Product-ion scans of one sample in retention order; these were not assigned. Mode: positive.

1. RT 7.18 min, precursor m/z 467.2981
| m/z | rel. int. |
|---|---|
| 465.2853 | 7 |
| 467.2974 | 100 |

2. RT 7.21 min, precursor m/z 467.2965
| m/z | rel. int. |
|---|---|
| 80.9452 | 6 |
| 135.1146 | 5 |
| 411.3214 | 5 |
| 465.2861 | 7 |
| 467.2983 | 100 |

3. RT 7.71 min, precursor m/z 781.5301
| m/z | rel. int. |
|---|---|
| 343.2229 | 5 |
| 345.2370 | 5 |
| 781.5289 | 100 |

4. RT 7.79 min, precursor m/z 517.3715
| m/z | rel. int. |
|---|---|
| 343.2221 | 11 |
| 344.2243 | 3 |
| 446.2271 | 4 |
| 447.2368 | 2 |
| 517.3708 | 100 |

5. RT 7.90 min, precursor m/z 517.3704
| m/z | rel. int. |
|---|---|
| 315.1891 | 8 |
| 343.2199 | 31 |
| 345.2365 | 14 |
| 517.3693 | 100 |

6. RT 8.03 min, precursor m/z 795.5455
| m/z | rel. int. |
|---|---|
| 343.2190 | 4 |
| 795.5452 | 100 |

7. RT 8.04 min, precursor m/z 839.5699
| m/z | rel. int. |
|---|---|
| 133.0983 | 4 |
| 321.2409 | 4 |
| 343.2240 | 11 |
| 461.1389 | 4 |
| 839.5670 | 100 |

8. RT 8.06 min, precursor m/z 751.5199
| m/z | rel. int. |
|---|---|
| 343.2249 | 1 |
| 357.2330 | 1 |
| 751.5192 | 100 |

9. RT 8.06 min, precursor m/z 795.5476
| m/z | rel. int. |
|---|---|
| 357.2368 | 4 |
| 793.4924 | 7 |
| 795.5461 | 100 |

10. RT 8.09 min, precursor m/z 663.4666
| m/z | rel. int. |
|---|---|
| 343.2187 | 1 |
| 345.2364 | 1 |
| 663.4655 | 100 |

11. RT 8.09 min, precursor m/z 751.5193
| m/z | rel. int. |
|---|---|
| 345.2384 | 10 |
| 426.2893 | 4 |
| 751.5188 | 100 |

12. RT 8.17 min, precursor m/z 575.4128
| m/z | rel. int. |
|---|---|
| 343.2218 | 4 |
| 573.3927 | 6 |
| 575.4188 | 100 |

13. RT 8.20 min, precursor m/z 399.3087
| m/z | rel. int. |
|---|---|
| 243.2515 | 2 |
| 311.2934 | 2 |
| 343.2191 | 10 |
| 399.3078 | 100 |

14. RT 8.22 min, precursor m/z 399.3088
| m/z | rel. int. |
|---|---|
| 98.9846 | 2 |
| 149.1308 | 2 |
| 311.2921 | 5 |
| 337.2093 | 2 |
| 343.2230 | 21 |
| 399.3088 | 100 |

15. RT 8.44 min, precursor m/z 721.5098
| m/z | rel. int. |
|---|---|
| 371.2602 | 2 |
| 721.5082 | 100 |

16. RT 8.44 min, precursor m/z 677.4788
| m/z | rel. int. |
|---|---|
| 279.5635 | 1 |
| 677.4814 | 100 |

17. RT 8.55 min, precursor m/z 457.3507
| m/z | rel. int. |
|---|---|
| 237.1054 | 2 |
| 343.2218 | 13 |
| 344.2196 | 2 |
| 457.3486 | 100 |

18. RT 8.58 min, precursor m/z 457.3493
| m/z | rel. int. |
|---|---|
| 140.0677 | 2 |
| 165.1287 | 2 |
| 343.2216 | 20 |
| 344.2247 | 3 |
| 345.2381 | 5 |
| 457.3493 | 100 |

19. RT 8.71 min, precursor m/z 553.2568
| m/z | rel. int. |
|---|---|
| 419.1832 | 4 |
| 550.6281 | 65 |
| 551.6305 | 30 |
| 553.2541 | 100 |

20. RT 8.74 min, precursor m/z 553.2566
| m/z | rel. int. |
|---|---|
| 80.9481 | 3 |
| 419.1869 | 3 |
| 420.1894 | 3 |
| 471.3738 | 2 |
| 550.6296 | 34 |
| 551.3580 | 2 |
| 551.6354 | 22 |
| 553.2573 | 100 |

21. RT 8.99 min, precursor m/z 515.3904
| m/z | rel. int. |
|---|---|
| 80.9492 | 6 |
| 184.8902 | 3 |
| 196.8619 | 3 |
| 198.8615 | 3 |
| 242.8475 | 3 |
| 256.2616 | 3 |
| 283.2640 | 5 |
| 401.2690 | 3 |
| 495.3443 | 4 |
| 513.3525 | 11 |
| 515.3917 | 100 |

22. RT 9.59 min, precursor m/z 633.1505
| m/z | rel. int. |
|---|---|
| 223.0614 | 3 |
| 224.0624 | 2 |
| 226.0450 | 2 |
| 227.0427 | 1 |
| 242.8460 | 2 |
| 268.9995 | 1 |
| 281.0483 | 2 |
| 285.0085 | 2 |
| 287.0123 | 2 |
| 299.0579 | 1 |
| 343.0165 | 2 |
| 355.0704 | 4 |
| 356.0684 | 2 |
| 357.0681 | 4 |
| 358.0696 | 2 |
| 361.0278 | 2 |
| 373.1047 | 2 |
| 633.1501 | 100 |

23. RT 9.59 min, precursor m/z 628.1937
| m/z | rel. int. |
|---|---|
| 73.0469 | 15 |
| 207.0318 | 10 |
| 223.0634 | 56 |
| 224.0631 | 13 |
| 225.0423 | 20 |
| 266.9979 | 20 |
| 281.0509 | 23 |
| 282.0540 | 10 |
| 285.0085 | 36 |
| 286.0101 | 11 |
| 299.0607 | 34 |
| 341.0167 | 18 |
| 355.0691 | 100 |
| 356.0710 | 36 |
| 357.0681 | 18 |
| 359.0283 | 17 |
| 371.1027 | 18 |
| 625.0352 | 9 |

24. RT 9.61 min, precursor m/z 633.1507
| m/z | rel. int. |
|---|---|
| 80.9487 | 4 |
| 149.0386 | 2 |
| 223.0609 | 5 |
| 224.0634 | 2 |
| 225.0600 | 4 |
| 266.9978 | 3 |
| 268.9960 | 2 |
| 285.0153 | 2 |
| 301.0578 | 5 |
| 355.0679 | 3 |
| 356.0636 | 2 |
| 357.0688 | 6 |
| 358.0711 | 2 |
| 361.0210 | 4 |
| 633.1488 | 100 |

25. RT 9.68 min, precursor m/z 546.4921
| m/z | rel. int. |
|---|---|
| 80.9492 | 17 |
| 184.8925 | 15 |
| 298.3432 | 26 |
| 302.8138 | 14 |
| 528.4782 | 22 |
| 529.4811 | 17 |
| 543.3849 | 14 |
| 546.4874 | 100 |

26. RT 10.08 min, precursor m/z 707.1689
| m/z | rel. int. |
|---|---|
| 223.0629 | 3 |
| 224.0643 | 1 |
| 225.0444 | 2 |
| 284.8122 | 1 |
| 299.0615 | 2 |
| 300.0624 | 1 |
| 301.0616 | 3 |
| 341.0156 | 1 |
| 343.0156 | 2 |
| 355.0691 | 5 |
| 356.0694 | 4 |
| 357.0663 | 6 |
| 358.0705 | 2 |
| 361.0244 | 2 |
| 372.0999 | 1 |
| 373.1027 | 3 |
| 431.0858 | 2 |
| 707.1679 | 100 |

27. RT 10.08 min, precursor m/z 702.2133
| m/z | rel. int. |
|---|---|
| 149.0443 | 11 |
| 223.0626 | 40 |
| 225.0441 | 15 |
| 266.9999 | 11 |
| 281.0512 | 32 |
| 285.0102 | 20 |
| 297.0837 | 10 |
| 299.0614 | 41 |
| 300.0633 | 10 |
| 341.0170 | 25 |
| 355.0694 | 100 |
| 356.0704 | 34 |
| 357.0682 | 17 |
| 359.0274 | 29 |
| 360.0283 | 10 |
| 371.1013 | 26 |
| 429.0865 | 22 |
| 430.0865 | 11 |

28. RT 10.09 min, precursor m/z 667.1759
| m/z | rel. int. |
|---|---|
| 73.0472 | 15 |
| 147.0658 | 20 |
| 149.0442 | 20 |
| 167.0568 | 17 |
| 221.0845 | 27 |
| 225.0425 | 36 |
| 239.0946 | 41 |
| 281.0540 | 19 |
| 299.0626 | 23 |
| 311.2929 | 20 |
| 341.0190 | 85 |
| 342.0166 | 16 |
| 343.0162 | 16 |
| 355.0673 | 41 |
| 359.0287 | 100 |
| 360.0284 | 36 |
| 429.0901 | 34 |
| 430.0883 | 22 |

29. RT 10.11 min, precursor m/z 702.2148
| m/z | rel. int. |
|---|---|
| 149.0439 | 11 |
| 223.0640 | 37 |
| 225.0444 | 26 |
| 266.9992 | 15 |
| 281.0518 | 19 |
| 282.0536 | 10 |
| 285.0107 | 31 |
| 297.0864 | 9 |
| 299.0647 | 41 |
| 341.0202 | 24 |
| 355.0693 | 100 |
| 356.0683 | 41 |
| 357.0700 | 15 |
| 359.0303 | 23 |
| 360.0267 | 12 |
| 371.1006 | 24 |
| 373.0957 | 9 |
| 429.0867 | 21 |

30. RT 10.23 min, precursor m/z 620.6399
| m/z | rel. int. |
|---|---|
| 269.9367 | 4 |
| 289.9430 | 6 |
| 291.9377 | 4 |
| 329.9576 | 4 |
| 331.9526 | 12 |
| 351.9604 | 9 |
| 353.9562 | 5 |
| 393.9699 | 20 |
| 395.9647 | 5 |
| 413.9763 | 12 |
| 415.9727 | 14 |
| 455.9873 | 19 |
| 457.9820 | 6 |
| 475.9947 | 20 |
| 477.9888 | 38 |
| 540.0062 | 100 |
| 541.0090 | 12 |
| 558.0170 | 31 |

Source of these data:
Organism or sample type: Homo sapiens
Acquired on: maXis
Preparation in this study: Plasma extracts analysed by reversed-phase C18 LC-MS/MS on a maXis QTOF in positive mode.
Method: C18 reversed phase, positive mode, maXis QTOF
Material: blood plasma
Project: ONR - Human-Plasma - QTOF
